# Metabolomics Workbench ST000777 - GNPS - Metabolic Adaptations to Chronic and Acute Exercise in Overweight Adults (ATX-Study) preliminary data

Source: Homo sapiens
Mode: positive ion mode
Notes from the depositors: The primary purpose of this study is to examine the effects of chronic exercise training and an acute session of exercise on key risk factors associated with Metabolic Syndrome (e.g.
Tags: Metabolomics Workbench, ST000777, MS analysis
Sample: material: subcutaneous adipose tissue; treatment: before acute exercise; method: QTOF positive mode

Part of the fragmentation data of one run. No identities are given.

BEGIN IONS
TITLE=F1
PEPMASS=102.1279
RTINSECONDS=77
58.0686 2
60.0475 24
60.0834 18
102.1297 100
END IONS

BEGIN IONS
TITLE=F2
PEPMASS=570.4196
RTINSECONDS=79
86.0950 12
146.9796 50
184.0725 44
207.1659 4
227.1993 62
365.2649 30
428.9883 16
465.2359 28
510.2186 6
511.2408 80
511.2601 12
552.3233 18
570.4147 100
END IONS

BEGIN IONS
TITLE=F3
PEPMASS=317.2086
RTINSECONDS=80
196.9275 14
256.9632 100
317.2061 85
END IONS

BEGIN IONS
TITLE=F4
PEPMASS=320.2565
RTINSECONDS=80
98.9786 5
102.1290 5
200.0594 14
267.2059 12
320.2539 100
END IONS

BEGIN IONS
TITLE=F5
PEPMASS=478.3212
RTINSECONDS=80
88.1115 1
88.1181 2
102.1318 2
160.0760 4
285.1341 2
317.1278 3
331.1442 1
337.2728 22
478.3198 100
END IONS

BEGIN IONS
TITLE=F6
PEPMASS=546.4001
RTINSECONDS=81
133.0871 3
184.0728 3
247.2049 6
271.1390 3
291.2345 6
335.2509 3
403.2365 7
411.1035 7
426.1654 2
529.1901 34
529.2586 6
529.3711 35
544.6572 3
546.3975 100
END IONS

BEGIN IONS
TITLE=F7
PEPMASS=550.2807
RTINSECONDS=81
119.0521 15
119.0817 11
119.0904 16
125.0053 11
185.0769 45
533.2454 100
550.2850 47
END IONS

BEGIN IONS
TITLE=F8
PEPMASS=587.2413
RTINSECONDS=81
59.0661 5
587.2453 100
END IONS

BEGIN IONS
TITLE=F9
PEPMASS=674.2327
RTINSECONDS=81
555.1489 9
557.1675 4
614.1797 100
616.1729 35
END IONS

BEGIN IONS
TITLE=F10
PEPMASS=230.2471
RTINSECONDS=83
58.0709 8
213.1203 36
230.2497 100
END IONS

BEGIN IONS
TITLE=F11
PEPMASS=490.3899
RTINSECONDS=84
88.1092 13
88.1188 4
100.1105 18
100.1159 10
105.0664 24
430.1112 30
473.2674 10
473.3356 41
490.3903 100
END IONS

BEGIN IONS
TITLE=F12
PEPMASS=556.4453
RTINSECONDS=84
89.0634 3
371.2285 13
371.2484 5
415.2834 40
436.1034 4
556.4424 100
END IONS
